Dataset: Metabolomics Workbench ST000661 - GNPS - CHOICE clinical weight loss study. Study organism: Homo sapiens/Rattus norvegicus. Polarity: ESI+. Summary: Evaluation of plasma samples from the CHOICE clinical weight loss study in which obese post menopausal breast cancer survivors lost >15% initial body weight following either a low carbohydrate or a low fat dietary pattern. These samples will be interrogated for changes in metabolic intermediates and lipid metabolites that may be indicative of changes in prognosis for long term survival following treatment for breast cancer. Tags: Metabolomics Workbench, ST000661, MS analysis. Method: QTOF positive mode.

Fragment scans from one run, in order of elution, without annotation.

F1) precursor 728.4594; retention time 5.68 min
  184.0734:1000
  219.1738:514
  185.0759:134
  728.4641:61
  125.0024:46
  710.5662:44

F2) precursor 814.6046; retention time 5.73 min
  756.5546:1000
  184.0729:179
  814.6035:142
  755.4604:126
  631.4705:110

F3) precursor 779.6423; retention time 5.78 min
  184.0736:1000
  596.4701:422
  720.4628:343
  542.4926:174
  720.4995:139
  574.4832:113
  666.4896:91
  595.4714:85
  666.4747:73
  596.5125:51

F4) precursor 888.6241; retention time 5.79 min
  830.5648:1000
  184.0747:355
  705.5823:194
  185.0809:55

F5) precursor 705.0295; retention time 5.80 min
  184.0737:1000
  185.0762:183
  125.0002:50

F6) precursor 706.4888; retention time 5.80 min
  184.0731:1000
  185.0761:389
  186.0775:295
  187.0800:50
  125.0001:42

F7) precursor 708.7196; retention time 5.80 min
  186.0763:1000
  184.0727:886
  185.0766:880
  187.0818:294
  188.0833:150
  690.5539:127
  688.5732:127
  525.5186:56
  125.0016:54
  187.1310:50
  690.5909:48

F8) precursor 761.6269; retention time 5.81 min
  703.5753:1000
  184.0730:378
  761.6270:98

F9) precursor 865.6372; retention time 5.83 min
  807.5692:1000
  865.6362:653
  847.6264:156
  184.0737:135
  806.5672:80
  522.5132:74
  521.5164:62
  523.5167:52
  265.2708:45
  264.2696:43

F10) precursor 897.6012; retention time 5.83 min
  703.5741:1000
  184.0729:271
  897.6027:150

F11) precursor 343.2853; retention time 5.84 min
  184.0727:1000
  264.2670:798
  343.2878:199
  256.2629:77
  124.9995:73
  86.0987:70
  166.0597:44

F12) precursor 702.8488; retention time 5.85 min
  184.0733:1000
  685.5530:79
  684.5714:47

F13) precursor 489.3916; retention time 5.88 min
  489.3940:1000
  429.3780:765
  373.3035:204
  191.1415:182
  247.1689:166
  177.0934:140
  303.2359:46
  215.1643:39

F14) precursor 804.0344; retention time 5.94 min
  184.0739:1000
  804.0370:763
  745.5599:584
  745.4861:237
  185.0767:232
  783.5681:110
  802.5245:103
  125.0014:69
  782.5658:63
  622.4838:56
  186.0741:54
  621.4946:49
  783.5506:47
  745.4603:46
  744.4670:46
  743.4707:46
  620.5127:42

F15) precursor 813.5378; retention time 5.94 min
  184.0755:1000
  502.3230:987
  504.3523:712
  754.4865:677
  599.5231:345
  769.4698:195
  672.4051:183
  662.4454:181
  643.5145:179
  630.5162:177
  524.3134:161
  504.2822:158
  630.4861:88
  550.3278:83

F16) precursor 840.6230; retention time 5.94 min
  782.5697:1000
  184.0735:173

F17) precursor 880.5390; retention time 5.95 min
  603.5363:1000
  863.5572:104
  184.0725:75

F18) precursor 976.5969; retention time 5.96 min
  782.5693:1000
  976.5999:227
  184.0737:121

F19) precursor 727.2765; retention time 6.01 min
  184.0726:1000
  668.5067:945
  544.5054:366
  667.4705:202
  125.0013:88

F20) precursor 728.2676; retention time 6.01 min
  184.0724:1000
  668.4904:903
  544.5001:593
  669.5065:575
  544.5133:370
  545.5029:222
  545.5210:74
  523.5812:73

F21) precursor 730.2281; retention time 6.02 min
  184.0735:1000
  711.5789:58
  125.0004:47
  185.0759:44

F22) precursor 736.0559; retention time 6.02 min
  184.0735:1000
  736.0568:193
  732.5556:145
  125.0004:105
  186.0771:65
  185.0808:58
  166.0614:55
  552.5082:50
  478.3261:47

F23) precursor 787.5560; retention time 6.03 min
  787.5614:1000
  729.5890:333
  184.0732:232
  708.4730:101
  728.4735:81
  785.0931:80
  729.6248:60
  185.0670:43
  623.5239:32
  478.3384:28
  758.0095:26
  668.4849:16
  529.5322:15
  125.0037:14

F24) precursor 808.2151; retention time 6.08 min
  184.0739:1000
  185.0768:152
  125.0006:62
  806.5662:59

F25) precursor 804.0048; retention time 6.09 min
  184.0739:1000
  185.0741:126
  782.5847:117
  783.5627:70
  782.5518:67
  804.0120:41

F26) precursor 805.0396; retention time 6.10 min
  184.0733:1000
  805.0374:590
  621.4829:245
  745.4785:172
  185.0784:60
  550.3190:58
  478.3206:54
  146.9801:48
  86.0982:42

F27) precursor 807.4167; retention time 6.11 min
  184.0739:1000
  185.0762:170
  805.0129:72
  125.0002:45

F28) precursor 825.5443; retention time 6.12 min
  825.5453:1000
  184.0743:156
  550.3249:135
  478.3333:112
  697.4227:87
  623.5018:49
  807.5574:46
  766.5330:34
  185.0774:34
  785.4551:24
  712.2682:24
  463.3288:24
  806.5759:18
  808.5963:13
  125.0000:11
  807.5816:10
  772.5184:8
  807.6190:7
  767.5939:7
  697.9528:6

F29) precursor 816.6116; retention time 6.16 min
  758.5697:1000
  184.0734:661
  782.5679:322
  125.0001:93

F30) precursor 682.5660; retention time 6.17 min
  682.5650:1000
  264.2679:285
  502.5020:106
  520.5035:50
  252.2639:38
  282.2820:14
